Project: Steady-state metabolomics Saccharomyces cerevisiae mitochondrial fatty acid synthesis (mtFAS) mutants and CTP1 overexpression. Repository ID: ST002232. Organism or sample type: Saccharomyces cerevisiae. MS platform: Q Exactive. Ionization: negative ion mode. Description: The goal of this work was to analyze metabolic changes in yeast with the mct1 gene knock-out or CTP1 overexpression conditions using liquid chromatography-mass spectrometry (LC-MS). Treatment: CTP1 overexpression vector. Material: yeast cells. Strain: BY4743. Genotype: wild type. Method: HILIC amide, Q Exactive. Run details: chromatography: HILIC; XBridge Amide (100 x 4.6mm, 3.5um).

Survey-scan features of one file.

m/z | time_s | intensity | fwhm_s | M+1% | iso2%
107.045 | 283 | 2.0e7 | 4 | - | -
90.010 | 283 | 1.7e7 | 4 | 4 | -
92.026 | 283 | 1.5e7 | 4 | - | -
109.041 | 283 | 1.5e7 | 5 | - | -
122.036 | 283 | 1.2e7 | 4 | - | -
107.025 | 283 | 7.2e6 | 5 | - | -
96.057 | 283 | 7.0e6 | 4 | - | -
120.021 | 283 | 5.1e6 | 4 | - | -
82.041 | 283 | 4.6e6 | 3 | - | -
159.032 | 283 | 3.9e6 | 2 | - | -
108.021 | 283 | 3.5e6 | 4 | - | -
82.030 | 283 | 3.4e6 | 2 | - | -
107.038 | 283 | 3.2e6 | 1 | - | -
133.060 | 284 | 2.9e6 | 5 | - | -
136.892 | 286 | 1.1e7 | 2 | - | -
82.041 | 286 | 3.3e6 | 2 | - | -
90.010 | 287 | 1.8e7 | 4 | - | -
109.041 | 287 | 1.5e7 | 1 | - | -
82.041 | 287 | 4.8e6 | 2 | - | -
82.030 | 287 | 3.3e6 | 2 | - | -
201.090 | 287 | 3.2e6 | 3 | - | -
132.061 | 287 | 3.2e6 | 3 | - | -
89.015 | 287 | 9.8e6 | 4 | - | -
156.057 | 287 | 9.1e6 | 4 | 8 | -
107.038 | 287 | 3.1e6 | 1 | - | -
130.046 | 289 | 3.4e6 | 4 | - | -
277.119 | 289 | 5.1e6 | 4 | 14 | -
136.892 | 290 | 1.7e7 | 2 | - | -
192.034 | 290 | 1.2e7 | 1 | - | -
212.999 | 290 | 7.7e6 | 5 | 8 | -
114.056 | 290 | 6.7e6 | 2 | - | -
124.992 | 290 | 5.7e6 | 2 | - | -
254.116 | 290 | 3.5e6 | 7 | - | -
321.086 | 290 | 3.4e6 | 2 | - | -
731.028 | 290 | 3.1e6 | 3 | - | -
287.140 | 290 | 2.9e6 | 3 | - | -
529.290 | 290 | 1.7e7 | 18 | - | -
479.297 | 290 | 1.1e7 | 23 | - | -
109.041 | 290 | 1.6e7 | 1 | - | -
133.041 | 290 | 6.4e6 | 4 | - | -
